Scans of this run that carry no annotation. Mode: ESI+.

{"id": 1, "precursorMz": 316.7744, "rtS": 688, "mz": [80.944,82.942,123.114,157.077,198.859,212.100,237.112,256.111,301.107,315.186], "I": [49,100,55,58,68,50,73,53,56,86]}

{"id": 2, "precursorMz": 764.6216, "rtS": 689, "mz": [256.820,372.737,374.740,432.691,488.658,490.656,492.652,546.616,548.614,550.605], "I": [44,54,54,45,44,37,38,44,100,70]}

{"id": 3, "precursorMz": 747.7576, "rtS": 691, "mz": [312.780,369.785,370.747,371.776,372.740,374.735,376.735,428.700,430.697,480.742], "I": [31,31,38,32,50,73,35,73,100,41]}

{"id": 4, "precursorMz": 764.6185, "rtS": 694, "mz": [258.812,372.742,428.698,430.695,432.691,434.692,488.655,548.611,550.606,604.572], "I": [51,74,62,84,63,69,57,100,81,63]}

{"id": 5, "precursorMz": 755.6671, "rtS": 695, "mz": [254.824,256.817,374.738,428.695,430.696,432.693,485.690,486.655,488.652,490.651], "I": [42,44,33,38,76,64,36,37,100,100]}

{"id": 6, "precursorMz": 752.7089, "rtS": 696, "mz": [254.820,374.735,376.729,428.702,430.695,432.692,434.690,485.693,486.658,488.654], "I": [30,46,24,26,100,94,49,25,25,52]}

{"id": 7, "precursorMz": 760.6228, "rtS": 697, "mz": [198.859,254.821,372.742,376.730,430.697,432.690,488.655,490.650,546.615,548.610], "I": [30,39,34,29,40,59,50,100,71,85]}

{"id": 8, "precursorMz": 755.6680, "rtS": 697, "mz": [254.822,256.819,372.740,430.696,432.693,434.687,485.695,486.657,490.654,540.690], "I": [27,45,40,63,87,67,29,46,100,25]}

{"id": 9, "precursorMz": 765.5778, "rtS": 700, "mz": [256.820,258.816,432.690,436.679,486.661,488.653,490.651,548.612,550.611,606.566], "I": [46,38,47,38,42,48,100,67,41,41]}

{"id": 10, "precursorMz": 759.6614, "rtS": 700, "mz": [254.826,256.820,258.817,372.735,430.694,432.688,434.693,488.653,546.607,548.614], "I": [57,53,50,45,54,50,54,99,83,100]}

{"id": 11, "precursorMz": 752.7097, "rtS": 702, "mz": [372.738,374.732,427.736,430.695,432.691,434.688,485.694,486.659,487.695,488.654], "I": [32,58,44,70,100,70,36,44,34,82]}

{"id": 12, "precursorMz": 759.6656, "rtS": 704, "mz": [254.820,256.818,372.742,430.697,432.695,488.659,489.690,490.653,546.616,548.613], "I": [20,36,27,43,51,43,21,100,69,50]}

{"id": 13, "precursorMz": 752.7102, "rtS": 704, "mz": [372.739,374.731,428.697,430.697,432.696,434.690,485.701,486.658,488.654,490.658], "I": [37,35,53,100,100,39,40,31,52,24]}

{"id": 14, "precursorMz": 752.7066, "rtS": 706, "mz": [254.823,256.820,372.737,428.700,429.740,430.694,432.693,434.691,485.692,488.658], "I": [23,25,26,38,24,100,97,35,32,52]}

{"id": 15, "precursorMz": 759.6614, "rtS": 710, "mz": [254.820,374.731,376.729,432.693,434.688,486.653,488.652,546.611,548.602,550.608], "I": [43,39,33,37,54,39,77,100,83,42]}

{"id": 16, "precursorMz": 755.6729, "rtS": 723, "mz": [256.818,374.736,430.697,432.693,434.691,486.657,487.699,488.658,490.653,492.651], "I": [27,38,36,47,29,32,21,100,62,39]}

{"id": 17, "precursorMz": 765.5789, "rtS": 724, "mz": [256.820,370.739,372.739,432.695,490.651,546.616,548.608,550.607,606.575,608.574], "I": [55,52,56,61,66,47,100,71,48,42]}

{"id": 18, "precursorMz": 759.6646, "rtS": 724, "mz": [254.823,256.822,258.813,372.731,430.693,488.655,490.652,492.651,546.618,548.611], "I": [44,45,41,52,52,50,100,77,55,76]}

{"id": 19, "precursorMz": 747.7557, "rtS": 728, "mz": [256.822,370.735,371.776,372.739,374.734,376.733,425.743,427.736,428.701,430.695], "I": [33,39,36,100,69,32,33,55,57,50]}

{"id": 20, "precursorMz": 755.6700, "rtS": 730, "mz": [254.826,256.819,374.737,376.731,428.700,430.697,432.694,434.693,436.686,488.655], "I": [46,50,38,29,34,68,100,52,44,93]}

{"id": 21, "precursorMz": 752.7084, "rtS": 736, "mz": [254.822,256.822,374.737,428.696,430.692,432.694,434.687,486.655,488.656,490.656], "I": [25,25,29,54,86,100,39,25,57,42]}

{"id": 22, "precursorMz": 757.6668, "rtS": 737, "mz": [256.822,370.742,430.700,432.693,434.693,486.660,488.658,490.652,492.653,546.615], "I": [29,32,36,61,43,32,100,78,48,39]}

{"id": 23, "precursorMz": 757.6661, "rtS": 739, "mz": [256.820,372.741,430.695,432.697,434.697,488.656,490.654,492.653,545.649,546.616], "I": [59,45,73,82,61,100,83,88,45,100]}

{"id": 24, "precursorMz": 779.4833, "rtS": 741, "mz": [258.819,316.774,372.742,374.734,430.698,432.694,434.690,490.653,492.653,550.609], "I": [100,73,81,64,80,88,68,55,61,55]}

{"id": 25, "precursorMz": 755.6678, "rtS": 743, "mz": [256.820,372.733,428.700,430.695,432.691,434.690,486.654,488.652,490.652,492.652], "I": [41,55,38,40,85,37,40,65,100,38]}

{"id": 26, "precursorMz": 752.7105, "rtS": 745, "mz": [254.821,256.819,372.736,376.728,378.728,428.698,430.695,432.691,434.688,488.653], "I": [33,34,29,33,29,42,89,100,34,54]}

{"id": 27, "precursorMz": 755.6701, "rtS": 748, "mz": [256.826,314.778,374.735,430.695,432.695,434.687,486.654,487.699,488.653,490.651], "I": [28,28,28,70,78,96,40,32,100,96]}

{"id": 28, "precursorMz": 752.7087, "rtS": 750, "mz": [254.821,256.820,372.735,374.734,430.697,432.692,483.701,485.690,486.655,488.653], "I": [30,68,29,32,100,68,26,42,36,56]}

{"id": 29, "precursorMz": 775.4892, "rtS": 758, "mz": [198.858,254.820,256.821,258.817,372.736,374.739,376.726,430.695,432.694,604.579], "I": [37,39,60,51,48,32,25,100,57,27]}

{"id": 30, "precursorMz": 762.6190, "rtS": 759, "mz": [256.820,372.736,430.695,434.685,488.655,490.651,546.616,548.611,550.606,606.565], "I": [40,57,39,42,53,54,43,100,75,40]}

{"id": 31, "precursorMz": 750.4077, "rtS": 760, "mz": [372.733,374.734,428.697,430.697,432.692,434.692,485.698,709.380,710.380,711.379], "I": [55,38,34,100,81,31,35,73,52,62]}

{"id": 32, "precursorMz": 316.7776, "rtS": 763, "mz": [82.941,105.037,138.907,140.902,251.945,256.821,263.126,273.158,279.140,288.986], "I": [71,100,82,71,76,76,77,82,82,76]}

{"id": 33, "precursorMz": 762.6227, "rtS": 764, "mz": [254.825,372.740,430.693,432.693,488.656,490.656,492.650,546.614,548.610,550.610], "I": [46,64,73,48,45,70,96,100,73,82]}

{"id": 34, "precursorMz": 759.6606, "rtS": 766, "mz": [256.816,430.696,432.691,434.690,486.658,488.651,490.650,546.610,548.608,550.606], "I": [35,32,45,46,30,75,100,72,54,37]}

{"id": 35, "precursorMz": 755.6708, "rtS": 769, "mz": [256.818,258.813,372.738,430.696,432.690,486.658,487.690,488.653,490.654,492.657], "I": [34,22,30,27,53,36,25,100,61,26]}

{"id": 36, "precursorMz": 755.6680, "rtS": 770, "mz": [256.822,372.736,428.704,430.697,432.692,434.688,488.655,489.687,490.654,546.612], "I": [26,49,27,43,66,37,100,27,62,46]}

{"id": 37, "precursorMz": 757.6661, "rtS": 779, "mz": [256.817,314.778,316.773,374.738,428.696,430.700,432.694,488.654,490.651,546.612], "I": [35,33,33,30,45,47,45,63,100,40]}

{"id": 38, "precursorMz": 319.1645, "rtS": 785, "mz": [107.058,212.106,213.111,215.086,236.104,237.109,238.104,264.127,278.135,319.165], "I": [11,15,47,14,14,16,20,13,39,100]}

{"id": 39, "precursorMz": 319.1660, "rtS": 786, "mz": [185.100,212.103,213.114,215.091,236.104,237.112,238.113,262.119,263.116,319.167], "I": [8,14,21,9,19,15,13,8,11,100]}

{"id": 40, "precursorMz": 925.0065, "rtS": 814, "mz": [215.087,233.093,627.594,695.151,736.666,774.525,920.556,922.011,923.018,923.142], "I": [6,6,6,5,5,5,5,100,26,5]}

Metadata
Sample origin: Porites
MS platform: maXis
Study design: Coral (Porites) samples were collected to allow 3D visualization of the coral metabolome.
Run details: material: coral tissue
Title: 3D Coral Metabolomics
Tags: coral
